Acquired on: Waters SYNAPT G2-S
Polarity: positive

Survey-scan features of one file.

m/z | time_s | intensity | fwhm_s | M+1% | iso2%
789.620 | 744 | 3.9e2 | 7 | - | -
509.455 | 744 | 3.8e2 | 10 | - | -
863.638 | 744 | 3.8e2 | 19 | - | -
754.690 | 744 | 3.7e2 | 18 | - | -
807.725 | 744 | 3.7e2 | 11 | - | -
682.513 | 745 | 7.6e2 | 13 | - | -
654.599 | 745 | 5.6e2 | 8 | - | -
818.635 | 745 | 4.3e2 | 18 | - | -
833.689 | 745 | 4.1e2 | 45 | - | -
841.723 | 745 | 3.9e2 | 53 | - | -
903.732 | 745 | 3.9e2 | 26 | - | -
340.086 | 746 | 6.9e2 | 20 | - | -
766.690 | 746 | 4.3e2 | 36 | - | -
857.716 | 746 | 4.1e2 | 13 | - | -
788.592 | 746 | 3.9e2 | 7 | - | -
536.165 | 747 | 3.6e3 | 5 | 46 | 36
1096.847 | 747 | 6.5e2 | 9 | - | -
801.640 | 747 | 6.2e2 | 12 | - | -
281.050 | 747 | 5.2e2 | 5 | - | -
446.980 | 747 | 4.7e2 | 28 | - | -
462.953 | 747 | 4.1e2 | 29 | - | -
770.562 | 748 | 7.0e2 | 13 | - | -
761.569 | 748 | 5.6e2 | 31 | - | -
512.414 | 748 | 4.4e2 | 8 | - | -
230.139 | 748 | 4.3e2 | 17 | - | -
727.541 | 748 | 4.2e2 | 13 | - | -
354.286 | 748 | 4.2e2 | 29 | - | -
739.572 | 748 | 4.1e2 | 33 | - | -
814.587 | 749 | 7.1e2 | 12 | - | -
908.695 | 749 | 5.5e2 | 6 | 69 | -
799.678 | 749 | 5.2e2 | 20 | - | -
842.669 | 749 | 4.8e2 | 7 | - | -
891.668 | 749 | 4.7e2 | 62 | - | -
351.141 | 749 | 4.2e2 | 59 | - | -
914.680 | 749 | 3.9e2 | 47 | - | -
783.726 | 749 | 3.8e2 | 36 | - | -
832.683 | 750 | 1.1e3 | 8 | - | -
834.753 | 750 | 5.6e2 | 14 | - | -
537.488 | 750 | 5.3e2 | 42 | - | -
761.604 | 750 | 3.9e2 | 25 | - | -
856.683 | 750 | 3.8e2 | 32 | - | -
871.736 | 750 | 3.7e2 | 30 | - | -
857.694 | 751 | 8.8e2 | 14 | 72 | -
689.486 | 751 | 8.7e2 | 16 | 32 | -
848.767 | 751 | 7.1e2 | 62 | - | -
550.343 | 751 | 6.3e2 | 57 | - | -
870.650 | 751 | 5.1e2 | 23 | - | -
787.583 | 751 | 4.6e2 | 27 | - | -
570.460 | 751 | 4.0e2 | 8 | - | -
199.180 | 751 | 3.9e2 | 37 | - | -
874.790 | 751 | 3.7e2 | 12 | 65 | -
626.660 | 752 | 3.8e3 | 12 | 49 | 13
476.409 | 752 | 5.1e2 | 5 | - | -
395.205 | 752 | 4.9e2 | 41 | - | -
811.588 | 752 | 4.5e2 | 26 | - | -
309.278 | 752 | 4.2e2 | 21 | - | -
892.669 | 752 | 4.1e2 | 25 | - | -
875.696 | 752 | 3.7e2 | 7 | - | -
748.553 | 752 | 3.6e2 | 25 | - | -
870.741 | 753 | 5.7e2 | 21 | - | -
694.543 | 753 | 5.1e2 | 24 | - | -
761.559 | 753 | 4.6e2 | 22 | - | -
806.721 | 753 | 4.0e2 | 33 | - | -
495.352 | 754 | 6.7e2 | 25 | - | -
633.514 | 754 | 4.0e2 | 8 | - | -
363.310 | 754 | 3.8e2 | 43 | - | -
462.290 | 755 | 8.0e2 | 53 | - | -
841.668 | 755 | 7.9e2 | 23 | - | -
668.617 | 755 | 4.7e2 | 16 | - | -
917.696 | 755 | 4.1e2 | 20 | - | -
867.674 | 755 | 3.9e2 | 15 | 81 | -
621.452 | 755 | 3.8e2 | 15 | - | -
780.589 | 756 | 8.6e2 | 13 | 92 | -
689.479 | 756 | 8.4e2 | 10 | - | -
782.602 | 756 | 7.4e2 | 24 | 65 | -
533.305 | 756 | 4.3e2 | 10 | - | -
813.636 | 756 | 3.8e2 | 16 | - | -
732.511 | 757 | 1.1e3 | 24 | - | -
240.232 | 757 | 5.1e2 | 70 | - | -
445.263 | 758 | 9.1e2 | 93 | - | -
776.623 | 758 | 6.7e2 | 6 | - | -
789.623 | 758 | 4.5e2 | 20 | - | -
863.634 | 758 | 3.7e2 | 35 | - | -
810.753 | 760 | 1.6e3 | 8 | 62 | -
817.666 | 760 | 1.4e3 | 24 | 65 | -
429.241 | 760 | 1.2e3 | 25 | - | -
822.751 | 760 | 1.2e3 | 25 | - | -
649.481 | 760 | 1.1e3 | 15 | 35 | -
803.650 | 760 | 1.0e3 | 23 | - | -
869.697 | 760 | 8.8e2 | 16 | - | -
628.553 | 760 | 8.1e2 | 10 | 29 | -
645.459 | 760 | 6.9e2 | 32 | - | -
849.773 | 760 | 6.9e2 | 14 | 53 | -
768.704 | 760 | 6.6e2 | 20 | - | -
809.740 | 760 | 6.3e2 | 28 | - | -
830.665 | 760 | 6.3e2 | 13 | - | -
813.691 | 760 | 5.8e2 | 8 | - | -
898.772 | 760 | 5.6e2 | 16 | - | -
895.721 | 760 | 5.0e2 | 13 | - | -
594.369 | 760 | 4.8e2 | 27 | - | -
706.507 | 760 | 4.7e2 | 38 | - | -
720.525 | 760 | 4.5e2 | 22 | - | -
870.656 | 760 | 4.4e2 | 10 | - | -
792.705 | 760 | 4.4e2 | 27 | - | -
856.721 | 760 | 4.2e2 | 12 | - | -
715.484 | 760 | 3.9e2 | 16 | - | -
745.584 | 760 | 3.9e2 | 15 | - | -
512.377 | 760 | 3.8e2 | 28 | - | -
811.674 | 760 | 3.7e2 | 20 | - | -
802.635 | 760 | 3.6e2 | 17 | - | -
830.674 | 761 | 8.3e2 | 16 | - | -
782.721 | 761 | 6.9e2 | 46 | - | -
855.682 | 761 | 6.5e2 | 33 | - | -
633.504 | 761 | 6.5e2 | 13 | - | -
705.504 | 761 | 6.2e2 | 27 | - | -
781.593 | 761 | 6.1e2 | 12 | - | -
703.545 | 761 | 6.0e2 | 25 | - | -
566.392 | 761 | 5.5e2 | 15 | - | -
577.444 | 761 | 4.6e2 | 27 | - | -
788.585 | 761 | 4.1e2 | 12 | - | -
877.655 | 761 | 4.1e2 | 12 | - | -
794.723 | 762 | 7.7e2 | 8 | 60 | -
842.672 | 762 | 5.0e2 | 35 | - | -
811.577 | 762 | 4.3e2 | 9 | - | -
835.756 | 762 | 3.9e2 | 24 | - | -
189.113 | 762 | 3.9e2 | 9 | - | -
354.282 | 762 | 3.7e2 | 8 | - | -
538.358 | 763 | 8.7e2 | 18 | - | -
717.509 | 763 | 7.9e2 | 7 | 53 | -
827.638 | 763 | 4.6e2 | 14 | - | -
1085.811 | 763 | 4.2e2 | 14 | - | -
696.570 | 763 | 4.1e2 | 7 | - | -
689.483 | 764 | 5.7e2 | 13 | - | -
816.594 | 764 | 4.4e2 | 25 | - | -
836.757 | 764 | 3.7e2 | 15 | - | -
771.552 | 764 | 3.6e2 | 15 | - | -
601.435 | 765 | 7.0e2 | 41 | - | -
726.535 | 765 | 6.8e2 | 24 | - | -
280.096 | 765 | 4.8e2 | 8 | - | -
919.717 | 765 | 4.6e2 | 8 | - | -
393.296 | 765 | 3.6e2 | 17 | - | -
780.598 | 766 | 5.7e2 | 11 | - | -
701.529 | 766 | 5.6e2 | 12 | 64 | -
704.547 | 766 | 4.3e2 | 5 | - | -
717.503 | 767 | 8.3e2 | 20 | - | -
818.675 | 767 | 5.8e2 | 11 | - | -
857.709 | 767 | 5.7e2 | 9 | - | -
1084.805 | 767 | 5.5e2 | 14 | - | -
663.456 | 767 | 4.9e2 | 39 | - | -
827.625 | 767 | 4.7e2 | 14 | - | -
745.535 | 767 | 3.8e2 | 43 | - | -
533.316 | 767 | 3.7e2 | 9 | - | -
825.698 | 767 | 3.6e2 | 7 | - | -
719.521 | 768 | 1.1e3 | 23 | - | -
815.645 | 768 | 7.7e2 | 7 | - | -
733.512 | 768 | 5.5e2 | 20 | - | -
1014.763 | 768 | 5.1e2 | 16 | - | -
570.457 | 768 | 4.8e2 | 12 | - | -
843.660 | 768 | 4.2e2 | 11 | - | -
790.588 | 768 | 4.1e2 | 32 | - | -
313.185 | 768 | 3.6e2 | 17 | - | -
1040.774 | 769 | 7.0e2 | 9 | 87 | -
215.126 | 769 | 4.3e2 | 157 | - | -
848.778 | 769 | 4.0e2 | 17 | - | -
769.711 | 769 | 3.9e2 | 45 | - | -
439.194 | 770 | 4.5e2 | 47 | - | -
705.513 | 770 | 4.3e2 | 17 | - | -
788.625 | 770 | 3.7e2 | 14 | - | -
970.737 | 771 | 6.3e2 | 15 | 62 | -
803.660 | 771 | 4.8e2 | 5 | - | -
788.575 | 771 | 4.3e2 | 13 | - | -
700.570 | 771 | 4.2e2 | 29 | - | -
350.254 | 771 | 4.2e2 | 32 | - | -
593.423 | 771 | 3.7e2 | 7 | - | -
843.681 | 772 | 1.2e3 | 43 | - | -
836.768 | 772 | 5.6e2 | 13 | 68 | -
696.580 | 772 | 4.9e2 | 19 | - | -
720.520 | 772 | 4.7e2 | 17 | - | -
698.592 | 772 | 4.7e2 | 13 | - | -
731.514 | 772 | 4.5e2 | 12 | - | -
535.471 | 772 | 4.1e2 | 24 | - | -
727.548 | 772 | 3.9e2 | 18 | - | -
827.646 | 773 | 6.4e2 | 22 | - | -
823.757 | 773 | 6.1e2 | 8 | - | -
827.708 | 773 | 5.6e2 | 36 | - | -
761.605 | 773 | 5.0e2 | 13 | - | -
747.545 | 773 | 4.2e2 | 9 | 65 | -
817.631 | 773 | 3.9e2 | 24 | - | -
754.692 | 773 | 3.8e2 | 21 | - | -
694.554 | 773 | 3.6e2 | 14 | - | -
831.682 | 774 | 1.5e3 | 45 | 85 | -
733.536 | 774 | 8.3e2 | 11 | - | -
506.317 | 774 | 8.1e2 | 34 | - | -
522.385 | 774 | 6.8e2 | 9 | - | -
927.716 | 774 | 6.3e2 | 13 | - | -
682.509 | 774 | 6.2e2 | 12 | - | -
821.744 | 774 | 4.5e2 | 51 | - | -
715.488 | 774 | 4.4e2 | 13 | - | -
584.612 | 774 | 4.2e2 | 5 | - | -
512.417 | 774 | 4.0e2 | 14 | - | -
845.689 | 774 | 3.8e2 | 41 | - | -
799.674 | 774 | 3.8e2 | 17 | - | -
770.567 | 774 | 3.6e2 | 11 | - | -
996.754 | 776 | 2.2e3 | 12 | 48 | 19
457.271 | 776 | 1.3e3 | 44 | - | -
1040.784 | 776 | 1.1e3 | 10 | - | -
782.719 | 776 | 9.5e2 | 6 | - | -
808.743 | 776 | 7.1e2 | 11 | 79 | -
874.785 | 776 | 7.1e2 | 12 | 34 | -
782.592 | 776 | 7.0e2 | 26 | - | -
895.717 | 776 | 6.9e2 | 8 | - | -
523.471 | 776 | 6.8e2 | 11 | - | -
768.710 | 776 | 6.2e2 | 9 | - | -
583.405 | 776 | 5.7e2 | 21 | - | -
898.787 | 776 | 5.6e2 | 8 | 59 | -
747.554 | 776 | 4.8e2 | 19 | 56 | -
785.663 | 776 | 4.7e2 | 8 | - | -
402.357 | 776 | 4.5e2 | 13 | - | -
351.098 | 776 | 4.5e2 | 13 | - | -
743.522 | 776 | 4.3e2 | 18 | - | -
728.600 | 776 | 4.0e2 | 25 | - | -
867.685 | 776 | 3.8e2 | 27 | - | -
839.656 | 776 | 3.7e2 | 32 | - | -
869.701 | 777 | 7.5e2 | 8 | 84 | -
921.724 | 777 | 5.7e2 | 33 | - | -
820.651 | 777 | 4.2e2 | 13 | - | -
354.285 | 777 | 4.0e2 | 14 | - | -
826.629 | 777 | 4.0e2 | 10 | - | -
594.457 | 777 | 3.7e2 | 26 | - | -
970.749 | 777 | 3.7e2 | 18 | - | -
489.288 | 778 | 6.0e2 | 21 | - | -
846.753 | 778 | 4.9e2 | 11 | - | -
1052.817 | 778 | 4.8e2 | 8 | 61 | -
520.411 | 778 | 4.3e2 | 10 | - | -
482.456 | 778 | 3.7e2 | 5 | - | -
504.438 | 779 | 7.2e2 | 6 | - | -
689.484 | 779 | 6.6e2 | 7 | 52 | -
395.207 | 779 | 5.0e2 | 11 | - | -
495.354 | 779 | 4.9e2 | 15 | - | -
677.480 | 779 | 3.8e2 | 9 | - | -
572.488 | 779 | 3.6e2 | 9 | - | -
355.284 | 780 | 6.7e3 | 6 | 21 | -
383.316 | 780 | 3.9e3 | 6 | 24 | -
1075.834 | 780 | 3.6e3 | 4 | 70 | -
1091.809 | 780 | 2.6e3 | 4 | 65 | -
952.730 | 780 | 2.1e3 | 8 | 52 | 20
732.512 | 780 | 9.1e2 | 9 | 36 | -
926.713 | 780 | 8.1e2 | 11 | - | -
997.763 | 780 | 7.8e2 | 13 | - | -
533.309 | 780 | 7.2e2 | 15 | - | -
882.688 | 780 | 7.0e2 | 8 | - | -
686.554 | 780 | 5.1e2 | 7 | - | -
818.617 | 780 | 5.1e2 | 5 | - | -
187.127 | 780 | 3.9e2 | 25 | - | -
598.630 | 780 | 3.7e2 | 11 | - | -
323.058 | 781 | 1.6e3 | 4 | - | -
908.704 | 781 | 1.0e3 | 8 | 72 | -
258.280 | 781 | 6.1e2 | 8 | - | -
682.514 | 781 | 5.0e2 | 12 | - | -
792.589 | 782 | 1.8e3 | 6 | 42 | -
818.602 | 782 | 4.9e2 | 8 | - | -
517.334 | 782 | 4.8e2 | 66 | - | -
172.095 | 782 | 4.2e2 | 8 | - | -
131.064 | 783 | 7.4e2 | 5 | - | -
150.112 | 783 | 5.0e2 | 4 | - | -
187.145 | 783 | 5.0e2 | 5 | - | -
217.106 | 783 | 3.6e2 | 13 | - | -
255.220 | 784 | 3.6e3 | 4 | - | -
124.087 | 784 | 1.5e3 | 8 | - | -
207.124 | 784 | 5.2e2 | 4 | - | -
483.220 | 784 | 4.5e2 | 59 | - | -
527.246 | 784 | 3.6e2 | 16 | - | -
247.166 | 785 | 5.6e2 | 4 | - | -
230.140 | 785 | 4.3e2 | 21 | - | -
165.113 | 785 | 3.7e2 | 14 | - | -
100.957 | 786 | 4.7e3 | 3 | - | -
125.987 | 786 | 4.5e3 | 4 | - | -
230.890 | 787 | 8.7e3 | 5 | - | -
144.992 | 787 | 4.5e3 | 5 | - | -
1097.776 | 789 | 6.2e3 | 6 | - | -
1169.203 | 789 | 5.8e3 | 6 | - | -
1169.508 | 789 | 4.4e3 | 6 | 107 | -
1100.775 | 789 | 4.2e3 | 7 | - | -
1036.571 | 789 | 3.6e3 | 6 | - | -
935.614 | 789 | 3.0e3 | 6 | - | -
141.959 | 789 | 2.8e3 | 20 | - | -
246.862 | 789 | 1.4e3 | 10 | - | -
1166.201 | 790 | 8.4e3 | 6 | - | -
982.276 | 790 | 7.9e3 | 8 | - | -
1036.680 | 790 | 7.5e3 | 6 | - | -
1097.836 | 790 | 7.3e3 | 6 | - | -
1097.895 | 790 | 6.6e3 | 7 | - | -
982.223 | 790 | 6.6e3 | 6 | - | -
1100.483 | 790 | 6.6e3 | 6 | - | -
982.330 | 790 | 6.5e3 | 6 | - | -
1040.676 | 790 | 6.4e3 | 6 | - | -
1169.382 | 790 | 6.3e3 | 6 | - | -
1037.011 | 790 | 5.9e3 | 7 | - | -
1166.140 | 790 | 5.9e3 | 6 | - | -
984.958 | 790 | 5.6e3 | 5 | 42 | -
1169.946 | 790 | 5.6e3 | 6 | - | -
1100.424 | 790 | 5.5e3 | 6 | - | -
1101.191 | 790 | 5.5e3 | 9 | - | -
1169.322 | 790 | 5.2e3 | 6 | 121 | -
1166.080 | 790 | 5.1e3 | 5 | 168 | -
984.797 | 790 | 5.1e3 | 6 | - | -
985.433 | 790 | 5.1e3 | 7 | - | -
1101.778 | 790 | 5.0e3 | 7 | - | -
933.261 | 790 | 4.9e3 | 6 | - | -
1166.385 | 790 | 4.8e3 | 7 | - | -
1166.263 | 790 | 4.8e3 | 7 | - | -
1097.483 | 790 | 4.5e3 | 6 | - | -
982.381 | 790 | 4.4e3 | 6 | - | -
1170.575 | 790 | 4.4e3 | 6 | - | -
982.172 | 790 | 4.4e3 | 8 | - | -
1097.424 | 790 | 4.3e3 | 6 | - | -
1098.011 | 790 | 4.0e3 | 6 | - | -
1101.250 | 790 | 3.9e3 | 7 | - | -
1112.432 | 790 | 3.8e3 | 8 | - | -
1169.262 | 790 | 3.8e3 | 6 | 81 | -
1170.638 | 790 | 3.7e3 | 6 | - | -
936.563 | 790 | 3.6e3 | 8 | - | -
1170.702 | 790 | 3.6e3 | 8 | - | -
1037.118 | 790 | 3.5e3 | 7 | - | -
985.908 | 790 | 3.3e3 | 6 | - | -
985.326 | 790 | 3.3e3 | 8 | - | -
982.594 | 790 | 3.1e3 | 6 | - | -
1165.952 | 790 | 3.1e3 | 5 | 203 | -
984.590 | 790 | 3.1e3 | 6 | - | -
1169.696 | 790 | 2.8e3 | 7 | - | -
1181.392 | 790 | 2.5e3 | 7 | - | -
1166.515 | 790 | 2.3e3 | 7 | - | -
160.965 | 790 | 2.0e3 | 14 | - | -
1166.705 | 790 | 2.0e3 | 8 | - | -
1112.072 | 790 | 1.6e3 | 8 | - | -
1036.415 | 790 | 1.5e3 | 9 | - | -
985.701 | 792 | 8.3e3 | 5 | - | -
1050.681 | 792 | 7.9e3 | 7 | - | -
1100.953 | 792 | 7.6e3 | 6 | - | -
984.693 | 792 | 7.3e3 | 6 | 191 | -
1050.522 | 792 | 7.3e3 | 7 | - | -
1039.117 | 792 | 6.1e3 | 6 | 145 | -
1039.189 | 792 | 5.3e3 | 6 | 103 | -
113.964 | 792 | 4.6e3 | 23 | - | -
1050.626 | 793 | 6.0e3 | 6 | - | -
933.111 | 793 | 4.4e3 | 8 | - | -
1038.896 | 793 | 3.2e3 | 5 | - | -
116.975 | 793 | 2.3e3 | 19 | - | -
1100.010 | 793 | 1.3e3 | 9 | - | -
114.960 | 797 | 6.8e2 | 13 | - | -
260.889 | 797 | 4.1e2 | 6 | - | -
111.969 | 798 | 3.6e2 | 7 | - | -
114.972 | 800 | 4.3e2 | 21 | - | -
158.961 | 800 | 3.8e2 | 21 | - | -
290.921 | 801 | 4.5e2 | 12 | - | -
277.892 | 801 | 3.6e2 | 8 | - | -
237.935 | 802 | 4.0e2 | 14 | - | -
137.988 | 803 | 1.4e3 | 28 | - | -
126.972 | 803 | 5.9e2 | 14 | - | -
276.884 | 804 | 5.2e2 | 13 | - | -
209.939 | 804 | 4.9e2 | 10 | - | -
322.889 | 804 | 4.2e2 | 18 | - | -
130.967 | 804 | 4.2e2 | 30 | - | -
112.956 | 806 | 4.6e2 | 19 | - | -
117.935 | 806 | 4.3e2 | 9 | - | -
171.149 | 806 | 4.2e2 | 19 | - | -
201.887 | 806 | 3.7e2 | 28 | - | -
115.968 | 806 | 3.6e2 | 6 | - | -
195.912 | 808 | 7.4e2 | 28 | - | -
275.888 | 808 | 3.6e2 | 17 | - | -
392.814 | 810 | 4.4e2 | 15 | - | -
159.957 | 811 | 1.7e3 | 27 | - | -
116.951 | 812 | 4.8e2 | 44 | - | -
173.984 | 814 | 4.8e2 | 18 | - | -
126.973 | 821 | 4.3e2 | 11 | - | -
230.890 | 848 | 3.9e2 | 21 | - | -
116.976 | 850 | 6.6e2 | 8 | - | -
145.032 | 859 | 3.9e2 | 6 | - | -
209.940 | 875 | 3.5e2 | 11 | - | -
280.098 | 884 | 3.6e2 | 4 | - | -
